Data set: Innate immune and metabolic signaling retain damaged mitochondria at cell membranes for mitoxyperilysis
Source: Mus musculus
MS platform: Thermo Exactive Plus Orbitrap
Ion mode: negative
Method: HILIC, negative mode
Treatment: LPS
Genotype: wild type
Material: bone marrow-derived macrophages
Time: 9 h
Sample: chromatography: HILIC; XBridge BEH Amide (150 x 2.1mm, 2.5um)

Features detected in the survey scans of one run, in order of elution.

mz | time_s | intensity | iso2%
826.2452 | 1262 | 4.4e4 | -
186.8837 | 1262 | 4.2e4 | -
560.6949 | 1265 | 4.5e5 | -
781.7821 | 1265 | 1.6e5 | -
820.9518 | 1265 | 1.2e5 | -
888.8303 | 1267 | 2.5e5 | -
438.1731 | 1267 | 2.3e5 | -
688.7311 | 1267 | 1.5e5 | -
638.2059 | 1267 | 1.2e5 | -
869.7742 | 1267 | 9.2e4 | -
706.7190 | 1267 | 4.0e4 | -
270.0028 | 1270 | 2.4e5 | -
560.7126 | 1270 | 2.3e5 | -
816.2798 | 1270 | 1.8e5 | -
505.1722 | 1270 | 6.5e4 | -
883.3228 | 1270 | 5.1e4 | -
765.2709 | 1270 | 4.1e4 | -
87.0450 | 1272 | 1.9e5 | -
790.2712 | 1272 | 6.1e4 | -
162.8935 | 1272 | 4.3e4 | -
73.0292 | 1275 | 6.8e5 | -
711.2358 | 1275 | 2.2e5 | -
556.1956 | 1275 | 5.6e4 | -
657.2487 | 1277 | 1.8e5 | -
761.7626 | 1277 | 1.6e5 | -
761.5152 | 1277 | 4.5e4 | -
575.6999 | 1280 | 1.8e5 | -
840.6291 | 1280 | 1.8e5 | -
671.2643 | 1280 | 1.8e5 | -
896.8094 | 1280 | 1.5e5 | -
806.9493 | 1280 | 9.6e4 | -
469.1434 | 1280 | 7.7e4 | -
155.0019 | 1282 | 4.3e5 | -
94.9806 | 1282 | 2.4e5 | -
812.7763 | 1282 | 1.4e5 | -
584.2676 | 1282 | 1.4e5 | -
863.3010 | 1282 | 1.3e5 | -
790.0655 | 1282 | 1.3e5 | -
196.9943 | 1282 | 1.2e5 | -
789.8987 | 1282 | 9.5e4 | -
633.7428 | 1282 | 8.3e4 | -
881.2913 | 1282 | 4.5e4 | -
654.5914 | 1282 | 4.2e4 | -
648.7479 | 1282 | 4.2e4 | -
568.6920 | 1285 | 2.3e5 | -
728.7492 | 1287 | 2.5e5 | -
160.0617 | 1287 | 2.3e5 | -
868.2983 | 1287 | 2.0e5 | -
463.6537 | 1287 | 1.4e5 | -
554.6948 | 1287 | 8.3e4 | -
100.0404 | 1287 | 8.0e4 | -
413.1299 | 1287 | 5.4e4 | -
796.9453 | 1290 | 2.1e5 | -
600.2263 | 1290 | 2.0e5 | -
230.1258 | 1290 | 1.9e5 | -
801.6173 | 1290 | 7.9e4 | -
649.2310 | 1290 | 6.0e4 | -
864.6398 | 1290 | 5.5e4 | -
635.6810 | 1290 | 4.7e4 | -
508.1791 | 1292 | 6.7e4 | -
826.6238 | 1295 | 2.0e5 | -
641.7402 | 1297 | 6.3e5 | -
484.6590 | 1297 | 2.2e5 | -
792.2633 | 1297 | 1.7e5 | -
560.1841 | 1297 | 1.6e5 | -
454.6486 | 1297 | 1.4e5 | -
475.6538 | 1297 | 1.2e5 | -
535.1823 | 1297 | 1.2e5 | -
514.6691 | 1297 | 1.0e5 | -
565.1939 | 1297 | 8.1e4 | -
505.6640 | 1297 | 5.8e4 | -
716.7082 | 1300 | 6.6e4 | -
867.8075 | 1302 | 3.4e5 | -
649.7192 | 1302 | 1.0e5 | -
586.1993 | 1302 | 7.3e4 | -
636.7241 | 1305 | 1.1e5 | -
534.6913 | 1305 | 1.1e5 | -
380.1675 | 1305 | 6.6e4 | -
246.9392 | 1307 | 1.3e5 | -
613.2593 | 1307 | 6.0e4 | -
308.9559 | 1310 | 6.8e4 | -
464.1459 | 1312 | 7.2e5 | -
544.6797 | 1312 | 6.4e5 | -
160.0617 | 1312 | 4.3e5 | -
166.9839 | 1312 | 3.5e5 | -
521.1685 | 1312 | 3.3e5 | -
722.7676 | 1312 | 3.1e5 | -
306.9605 | 1312 | 1.6e5 | -
514.6692 | 1312 | 1.6e5 | -
485.1511 | 1312 | 1.4e5 | -
434.1351 | 1312 | 1.2e5 | -
482.1339 | 1312 | 1.1e5 | -
531.1399 | 1312 | 1.0e5 | -
184.0616 | 1312 | 6.1e4 | -
323.0984 | 1312 | 5.8e4 | -
222.9680 | 1312 | 5.3e4 | -
563.6585 | 1312 | 5.2e4 | -
729.9257 | 1312 | 4.9e4 | -
539.6880 | 1315 | 2.5e5 | -
616.2109 | 1315 | 1.1e5 | -
201.0256 | 1315 | 1.1e5 | -
100.0404 | 1315 | 1.1e5 | -
202.9496 | 1315 | 9.5e4 | -
535.6744 | 1315 | 9.3e4 | -
455.1405 | 1315 | 8.8e4 | -
783.9443 | 1315 | 8.4e4 | -
463.1616 | 1315 | 6.7e4 | -
542.2197 | 1317 | 3.1e5 | -
565.6864 | 1317 | 1.3e5 | -
459.7002 | 1317 | 1.2e5 | -
201.1358 | 1317 | 5.9e4 | -
134.0474 | 1320 | 6.4e5 | -
356.1035 | 1320 | 1.8e5 | -
296.0822 | 1320 | 1.4e5 | -
220.9710 | 1320 | 1.3e5 | -
394.1832 | 1320 | 1.2e5 | -
242.1510 | 1320 | 1.1e5 | -
332.0589 | 1320 | 5.9e4 | -
685.7495 | 1322 | 1.9e5 | -
595.6966 | 1322 | 1.6e5 | -
258.1821 | 1322 | 1.3e5 | -
536.1665 | 1322 | 1.2e5 | -
563.1611 | 1322 | 6.4e4 | -
75.0085 | 1325 | 8.5e5 | -
98.0248 | 1325 | 4.3e5 | -
68.0138 | 1325 | 2.3e5 | -
72.9928 | 1325 | 1.6e5 | -
575.1835 | 1325 | 9.1e4 | -
627.7919 | 1325 | 7.2e4 | -
766.7773 | 1327 | 2.3e5 | -
101.0244 | 1327 | 1.3e5 | -
503.1647 | 1330 | 5.5e4 | -
626.2005 | 1332 | 3.2e5 | -
101.0608 | 1332 | 1.7e5 | -
676.7258 | 1332 | 4.6e4 | -
556.2366 | 1335 | 1.6e5 | -
159.1140 | 1337 | 8.3e5 | -
579.1631 | 1337 | 3.5e5 | -
707.2277 | 1337 | 1.9e5 | -
338.9889 | 1340 | 5.5e5 | 3
788.2547 | 1340 | 1.2e5 | -
216.9284 | 1340 | 8.9e4 | -
660.1901 | 1340 | 5.6e4 | -
227.1014 | 1342 | 8.2e5 | -
106.0411 | 1342 | 3.5e5 | -
203.0569 | 1342 | 1.7e5 | -
265.0568 | 1342 | 1.3e5 | -
313.1855 | 1342 | 1.1e5 | -
194.9465 | 1342 | 9.3e4 | -
233.0599 | 1342 | 4.8e4 | -
205.0538 | 1342 | 4.7e4 | -
241.0860 | 1342 | 4.2e4 | -
393.0451 | 1342 | 4.2e4 | -
323.0555 | 1342 | 4.1e4 | -
289.0449 | 1342 | 4.0e4 | -
156.0780 | 1345 | 3.6e5 | -
209.0810 | 1345 | 3.1e5 | -
255.1073 | 1345 | 2.3e5 | -
146.0954 | 1345 | 1.7e5 | -
231.0628 | 1345 | 1.6e5 | -
134.8661 | 1345 | 1.5e5 | -
174.1014 | 1345 | 1.3e5 | -
271.0810 | 1345 | 1.1e5 | -
293.0631 | 1345 | 1.0e5 | -
211.0781 | 1345 | 9.5e4 | -
321.0601 | 1345 | 8.9e4 | -
625.1879 | 1345 | 8.8e4 | -
341.1919 | 1345 | 8.5e4 | -
187.1201 | 1345 | 7.2e4 | -
208.9346 | 1345 | 6.6e4 | -
383.1928 | 1345 | 6.6e4 | -
185.0908 | 1345 | 6.4e4 | -
391.0399 | 1345 | 4.7e4 | -
287.9940 | 1345 | 4.3e4 | -
308.9781 | 1345 | 4.2e4 | -
319.0596 | 1347 | 6.1e4 | -
132.0568 | 1347 | 4.4e4 | -
307.1510 | 1352 | 3.0e5 | -
161.0932 | 1352 | 4.1e4 | -
88.9879 | 1357 | 3.3e5 | -
103.0037 | 1357 | 1.7e5 | -
112.0041 | 1357 | 1.1e5 | -
103.9990 | 1357 | 7.0e4 | -
535.6461 | 1360 | 2.1e5 | -
223.7985 | 1360 | 4.5e4 | -
221.8003 | 1360 | 4.2e4 | -
173.0093 | 1360 | 4.2e4 | -
421.1229 | 1365 | 1.1e5 | -
405.1492 | 1365 | 4.1e4 | -
106.0411 | 1367 | 5.0e5 | -
91.0301 | 1367 | 1.9e5 | -
359.1227 | 1367 | 6.4e4 | -
485.1988 | 1375 | 4.1e5 | 3
208.9346 | 1380 | 4.2e4 | -
134.8662 | 1395 | 6.3e4 | -
109.0408 | 1397 | 4.1e5 | -
106.0411 | 1397 | 2.8e5 | -
92.0253 | 1397 | 2.3e5 | -
107.0251 | 1397 | 2.1e5 | -
97.0407 | 1397 | 2.0e5 | -
